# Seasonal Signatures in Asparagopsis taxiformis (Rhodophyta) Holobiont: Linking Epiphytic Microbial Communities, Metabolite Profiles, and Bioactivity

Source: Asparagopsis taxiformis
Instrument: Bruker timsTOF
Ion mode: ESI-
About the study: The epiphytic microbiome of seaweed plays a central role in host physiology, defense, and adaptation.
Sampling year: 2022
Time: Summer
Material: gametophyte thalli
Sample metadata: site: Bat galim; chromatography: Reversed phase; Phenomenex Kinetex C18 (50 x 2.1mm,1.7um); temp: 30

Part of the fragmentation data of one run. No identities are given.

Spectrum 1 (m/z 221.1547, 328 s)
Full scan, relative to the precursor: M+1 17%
221.1540 | 100 / 205.1240 | 29

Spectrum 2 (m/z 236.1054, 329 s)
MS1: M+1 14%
221.0697 | 54 / 192.1130 | 100

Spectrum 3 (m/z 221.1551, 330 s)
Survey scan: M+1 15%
221.1530 | 100 / 181.1853 | 39 / 156.9441 | 72

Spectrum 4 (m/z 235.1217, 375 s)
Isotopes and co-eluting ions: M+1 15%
235.1213 | 85 / 217.1110 | 29 / 207.1390 | 35 / 177.0911 | 100

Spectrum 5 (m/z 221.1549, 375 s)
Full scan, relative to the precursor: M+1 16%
221.1552 | 100

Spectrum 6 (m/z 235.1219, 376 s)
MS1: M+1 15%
235.1224 | 34 / 220.0990 | 36 / 218.0972 | 19 / 207.1400 | 26 / 177.0905 | 100

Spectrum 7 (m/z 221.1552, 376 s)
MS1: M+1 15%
221.1552 | 100

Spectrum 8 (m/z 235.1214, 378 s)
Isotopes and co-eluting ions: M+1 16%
235.1227 | 69 / 220.0964 | 35 / 217.1103 | 37 / 177.0928 | 100

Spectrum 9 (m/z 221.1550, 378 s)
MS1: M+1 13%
221.1552 | 100 / 156.9402 | 20

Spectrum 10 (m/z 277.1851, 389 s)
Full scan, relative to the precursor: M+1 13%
277.1849 | 100

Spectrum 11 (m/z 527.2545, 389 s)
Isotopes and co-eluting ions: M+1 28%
527.2518 | 100 / 225.0077 | 18

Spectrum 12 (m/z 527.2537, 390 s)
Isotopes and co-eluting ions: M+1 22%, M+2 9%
527.2534 | 100 / 225.0081 | 11

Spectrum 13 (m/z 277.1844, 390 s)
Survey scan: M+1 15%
277.1857 | 100

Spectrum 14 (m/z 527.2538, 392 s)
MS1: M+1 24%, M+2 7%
527.2545 | 100 / 116.9304 | 4

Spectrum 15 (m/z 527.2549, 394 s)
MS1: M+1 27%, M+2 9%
527.2532 | 100 / 225.0079 | 8

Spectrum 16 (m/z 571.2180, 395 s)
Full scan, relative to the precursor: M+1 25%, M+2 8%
395.1477 | 36 / 321.0329 | 45 / 303.0162 | 100 / 246.9902 | 76 / 228.9771 | 46 / 204.9821 | 53

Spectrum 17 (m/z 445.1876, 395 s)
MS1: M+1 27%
156.9951 | 100

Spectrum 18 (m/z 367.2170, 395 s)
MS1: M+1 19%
367.2169 | 100 / 367.1968 | 16

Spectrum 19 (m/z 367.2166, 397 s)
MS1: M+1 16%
367.2169 | 100 / 306.2011 | 10

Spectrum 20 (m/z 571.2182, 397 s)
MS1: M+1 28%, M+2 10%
425.1527 | 61 / 395.1448 | 58 / 321.0281 | 97 / 303.0174 | 100 / 277.1815 | 83 / 246.9918 | 92 / 122.9771 | 71

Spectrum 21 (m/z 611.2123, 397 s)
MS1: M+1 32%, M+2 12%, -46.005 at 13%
528.2607 | 100

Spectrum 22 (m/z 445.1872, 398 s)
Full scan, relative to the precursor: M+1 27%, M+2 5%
187.0035 | 100 / 127.0073 | 46

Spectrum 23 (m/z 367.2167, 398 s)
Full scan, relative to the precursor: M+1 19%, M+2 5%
367.2165 | 100

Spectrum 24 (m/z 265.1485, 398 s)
265.1483 | 100 / 152.0644 | 12

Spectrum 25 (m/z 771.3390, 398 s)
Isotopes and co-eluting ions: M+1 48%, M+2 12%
741.1422 | 7 / 626.8971 | 6 / 385.1673 | 9 / 283.1217 | 8 / 266.1144 | 14 / 265.1089 | 100 / 146.0539 | 9 / 145.0517 | 33 / 126.9054 | 6 / 115.0396 | 18

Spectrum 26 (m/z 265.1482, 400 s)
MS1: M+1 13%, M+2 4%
265.1492 | 100

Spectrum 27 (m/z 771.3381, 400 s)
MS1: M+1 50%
385.1669 | 8 / 266.1125 | 20 / 265.1095 | 100 / 145.0511 | 54 / 127.0421 | 8 / 115.0400 | 14

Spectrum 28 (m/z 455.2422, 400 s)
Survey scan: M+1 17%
455.2404 | 31 / 350.8746 | 14 / 337.2076 | 12 / 228.2041 | 29 / 227.2021 | 100 / 227.0309 | 24 / 152.9971 | 25

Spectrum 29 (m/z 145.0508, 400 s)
144.9665 | 100

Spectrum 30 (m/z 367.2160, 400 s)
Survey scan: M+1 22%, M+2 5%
367.2161 | 100 / 262.9200 | 4

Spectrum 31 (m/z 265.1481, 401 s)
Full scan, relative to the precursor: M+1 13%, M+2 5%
265.1470 | 100

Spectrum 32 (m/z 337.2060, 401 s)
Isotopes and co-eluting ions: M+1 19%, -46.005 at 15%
337.2054 | 100 / 337.1803 | 9

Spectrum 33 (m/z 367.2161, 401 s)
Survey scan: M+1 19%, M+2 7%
367.2166 | 100

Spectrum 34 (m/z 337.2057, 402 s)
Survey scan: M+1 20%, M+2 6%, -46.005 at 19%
337.2064 | 100 / 320.1911 | 6

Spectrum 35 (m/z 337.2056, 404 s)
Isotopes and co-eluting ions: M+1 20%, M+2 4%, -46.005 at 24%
337.2036 | 100 / 319.1913 | 4

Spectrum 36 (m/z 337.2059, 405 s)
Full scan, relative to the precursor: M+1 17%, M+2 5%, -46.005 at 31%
337.2069 | 100

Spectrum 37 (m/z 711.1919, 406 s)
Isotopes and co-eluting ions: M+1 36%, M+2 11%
711.1929 | 88 / 585.2857 | 39 / 583.2808 | 100

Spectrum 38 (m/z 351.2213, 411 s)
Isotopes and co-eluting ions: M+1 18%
351.2219 | 100 / 188.9379 | 8

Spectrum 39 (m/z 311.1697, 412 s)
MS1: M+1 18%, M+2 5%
311.1697 | 100 / 221.0699 | 6

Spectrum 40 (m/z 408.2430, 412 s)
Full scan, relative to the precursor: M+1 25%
408.2451 | 100 / 325.1826 | 42

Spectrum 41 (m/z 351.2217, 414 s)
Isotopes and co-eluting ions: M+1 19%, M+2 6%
351.2211 | 100 / 159.0614 | 2

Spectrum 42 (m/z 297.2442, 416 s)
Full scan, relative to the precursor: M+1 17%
297.2458 | 80 / 248.9140 | 11 / 221.0681 | 11 / 184.1436 | 33 / 183.1379 | 100

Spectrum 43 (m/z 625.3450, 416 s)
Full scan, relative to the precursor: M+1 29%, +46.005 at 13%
561.9780 | 30 / 397.1352 | 90 / 299.0420 | 100 / 227.2030 | 85 / 179.0523 | 39 / 126.9051 | 38

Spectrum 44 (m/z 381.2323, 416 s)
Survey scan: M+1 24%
381.2332 | 100 / 365.1598 | 10 / 269.6377 | 9

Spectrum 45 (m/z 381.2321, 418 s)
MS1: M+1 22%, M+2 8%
381.2322 | 100

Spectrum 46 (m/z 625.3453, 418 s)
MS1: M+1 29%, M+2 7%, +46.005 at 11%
397.1373 | 94 / 299.0454 | 28 / 126.9054 | 100

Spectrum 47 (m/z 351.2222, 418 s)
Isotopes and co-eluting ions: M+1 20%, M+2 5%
351.2218 | 100 / 310.0941 | 2

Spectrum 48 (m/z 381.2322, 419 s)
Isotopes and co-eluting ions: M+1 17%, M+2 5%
381.2304 | 100 / 110.9851 | 13

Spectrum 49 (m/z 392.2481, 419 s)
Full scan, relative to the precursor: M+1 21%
392.2479 | 100 / 166.0173 | 8

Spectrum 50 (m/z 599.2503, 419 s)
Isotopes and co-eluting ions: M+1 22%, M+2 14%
423.1843 | 67 / 381.1722 | 99 / 321.0284 | 60 / 303.0186 | 100 / 204.9772 | 59 / 182.9972 | 60

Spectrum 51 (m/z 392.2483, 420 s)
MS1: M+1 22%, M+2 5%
392.2469 | 100 / 372.6663 | 4

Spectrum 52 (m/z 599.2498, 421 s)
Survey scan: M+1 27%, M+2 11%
423.1773 | 28 / 381.1699 | 33 / 304.0205 | 38 / 246.9917 | 100

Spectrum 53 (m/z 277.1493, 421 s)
277.1520 | 100

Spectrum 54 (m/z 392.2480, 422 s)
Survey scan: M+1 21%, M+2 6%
392.2486 | 100 / 166.0179 | 7

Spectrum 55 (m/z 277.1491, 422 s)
277.1517 | 100

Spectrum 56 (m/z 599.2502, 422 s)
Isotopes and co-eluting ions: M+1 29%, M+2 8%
423.1805 | 66 / 381.1670 | 58 / 321.0265 | 34 / 303.0157 | 100 / 246.9887 | 55 / 144.9591 | 28 / 122.9759 | 36

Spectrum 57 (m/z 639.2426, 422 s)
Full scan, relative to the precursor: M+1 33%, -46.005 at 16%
621.2316 | 31 / 557.2848 | 48 / 556.2886 | 33 / 555.2841 | 100 / 383.0028 | 31 / 382.9885 | 33 / 324.9944 | 31 / 299.0455 | 29 / 126.9052 | 31

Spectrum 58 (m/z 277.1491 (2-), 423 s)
470.8338 | 4 / 458.3326 | 3 / 457.3362 | 16 / 279.6437 | 4 / 278.6561 | 6 / 277.1491 | 100 / 250.5807 | 5

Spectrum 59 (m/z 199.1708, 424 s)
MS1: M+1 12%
199.2736 | 22 / 199.1695 | 100

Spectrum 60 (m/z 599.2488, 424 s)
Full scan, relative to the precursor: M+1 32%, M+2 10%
423.1857 | 41 / 381.1707 | 27 / 321.0304 | 33 / 303.0171 | 100 / 246.9917 | 39 / 204.9814 | 43 / 182.9972 | 59 / 126.9059 | 24
